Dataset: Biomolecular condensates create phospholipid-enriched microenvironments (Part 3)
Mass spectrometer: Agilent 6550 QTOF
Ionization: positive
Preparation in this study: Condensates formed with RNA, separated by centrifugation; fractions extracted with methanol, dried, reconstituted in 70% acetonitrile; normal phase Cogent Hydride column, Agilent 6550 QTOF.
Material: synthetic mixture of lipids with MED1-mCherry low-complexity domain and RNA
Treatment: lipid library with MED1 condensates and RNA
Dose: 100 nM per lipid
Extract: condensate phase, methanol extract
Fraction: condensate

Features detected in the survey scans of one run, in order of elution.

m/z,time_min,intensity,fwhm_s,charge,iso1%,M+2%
319.297,1.51,3.1e4,8,-,-,-
370.295,1.51,3.0e4,9,-,-,-
464.430,1.51,1.7e4,4,-,-,-
284.293,1.51,1.7e4,9,-,-,-
333.298,1.53,4.4e4,6,-,-,-
348.289,1.53,3.7e4,10,-,-,-
665.460,1.53,1.8e4,9,-,-,-
372.237,1.53,1.7e4,9,-,-,-
412.387,1.53,1.5e4,11,-,-,-
397.294,1.55,5.0e4,7,-,-,-
277.178,1.55,4.4e4,4,-,-,-
312.213,1.55,3.2e4,3,-,-,-
298.273,1.55,2.8e4,7,-,-,-
408.367,1.55,2.8e4,5,-,-,-
354.227,1.55,2.7e4,4,-,-,-
225.193,1.55,2.3e4,6,-,-,-
267.208,1.55,2.3e4,5,-,-,-
249.183,1.55,2.2e4,4,-,-,-
398.293,1.55,1.5e4,9,-,-,-
278.247,1.56,3.7e4,9,-,-,-
672.540,1.56,3.2e4,9,-,-,-
329.195,1.56,2.9e4,7,-,-,-
400.306,1.56,2.5e4,7,-,-,-
399.309,1.56,1.5e4,6,-,-,-
121.050,1.56,1.3e4,8,-,-,-
256.226,1.58,4.6e4,15,-,-,-
480.426,1.58,4.4e4,4,-,-,-
441.321,1.58,4.3e4,5,-,-,-
363.310,1.58,3.3e4,5,-,-,-
280.262,1.58,2.7e4,6,-,-,-
463.303,1.58,2.2e4,4,-,-,-
307.297,1.58,1.2e4,5,-,-,-
211.133,1.58,1.2e4,6,-,-,-
638.101,1.58,1.2e4,4,-,-,-
444.334,1.60,3.9e4,5,-,-,-
223.205,1.60,2.9e4,57,-,-,-
564.447,1.60,2.7e4,4,-,-,-
595.421,1.60,1.4e4,5,-,-,-
930.192,1.60,1.4e4,4,-,-,-
209.186,1.60,1.3e4,6,-,-,-
97.064,1.60,1.3e4,12,-,-,-
171.138,1.60,1.2e4,6,-,-,-
89.070,1.60,1.2e4,7,-,-,-
169.086,1.60,1.1e4,6,-,-,-
199.171,1.60,1.0e4,6,-,-,-
242.211,1.61,4.5e4,15,-,-,-
211.169,1.61,4.3e4,16,-,-,-
193.158,1.61,3.8e4,18,-,-,-
444.379,1.61,2.9e4,24,1,31,-
443.335,1.61,2.8e4,4,-,-,-
382.295,1.61,2.4e4,9,-,-,-
175.147,1.61,1.8e4,6,-,-,-
109.100,1.61,1.7e4,10,-,-,-
213.184,1.61,1.5e4,9,-,-,-
642.481,1.61,1.3e4,4,-,-,-
212.168,1.61,1.2e4,6,-,-,-
223.168,1.61,1.1e4,7,-,-,-
341.269,1.61,1.1e4,6,-,-,-
271.226,1.61,1.1e4,5,-,-,-
342.300,1.61,1.1e4,4,-,-,-
230.175,1.61,1.0e4,7,-,-,-
384.310,1.63,3.2e4,12,-,-,-
123.079,1.63,2.6e4,11,-,-,-
95.084,1.63,2.1e4,10,-,-,-
297.242,1.63,1.9e4,8,-,-,-
388.339,1.63,1.9e4,6,-,-,-
254.175,1.63,1.8e4,7,-,-,-
436.363,1.63,1.6e4,4,-,-,-
250.178,1.63,1.6e4,4,-,-,-
364.285,1.63,1.6e4,9,-,-,-
370.259,1.63,1.3e4,8,-,-,-
237.184,1.63,1.3e4,6,-,-,-
213.148,1.63,1.3e4,7,-,-,-
267.160,1.63,1.3e4,6,-,-,-
325.282,1.63,1.2e4,6,-,-,-
271.193,1.63,1.2e4,5,-,-,-
236.164,1.63,1.1e4,7,-,-,-
197.153,1.63,1.1e4,7,-,-,-
355.285,1.63,1.1e4,7,-,-,-
280.190,1.63,1.1e4,6,-,-,-
243.160,1.63,1.0e4,4,-,-,-
323.185,1.63,1.0e4,4,-,-,-
285.241,1.63,1.0e4,5,-,-,-
314.270,1.63,1.0e4,4,-,-,-
302.196,1.63,9.9e3,4,-,-,-
229.145,1.63,9.8e3,6,-,-,-
629.153,1.63,9.6e3,4,-,-,-
196.169,1.63,9.2e3,4,-,-,-
283.263,1.63,9.0e3,5,-,-,-
167.106,1.63,8.9e3,4,-,-,-
155.106,1.63,8.9e3,6,-,-,-
346.267,1.63,8.7e3,6,-,-,-
1042.773,1.65,5.2e4,4,-,-,-
200.164,1.65,4.8e4,5,-,-,-
1071.794,1.65,4.5e4,4,-,-,-
1100.815,1.65,4.0e4,4,-,-,-
580.442,1.65,3.8e4,4,-,-,-
260.165,1.65,3.7e4,7,-,-,-
464.358,1.65,3.6e4,4,-,-,-
507.329,1.65,3.5e4,4,-,-,-
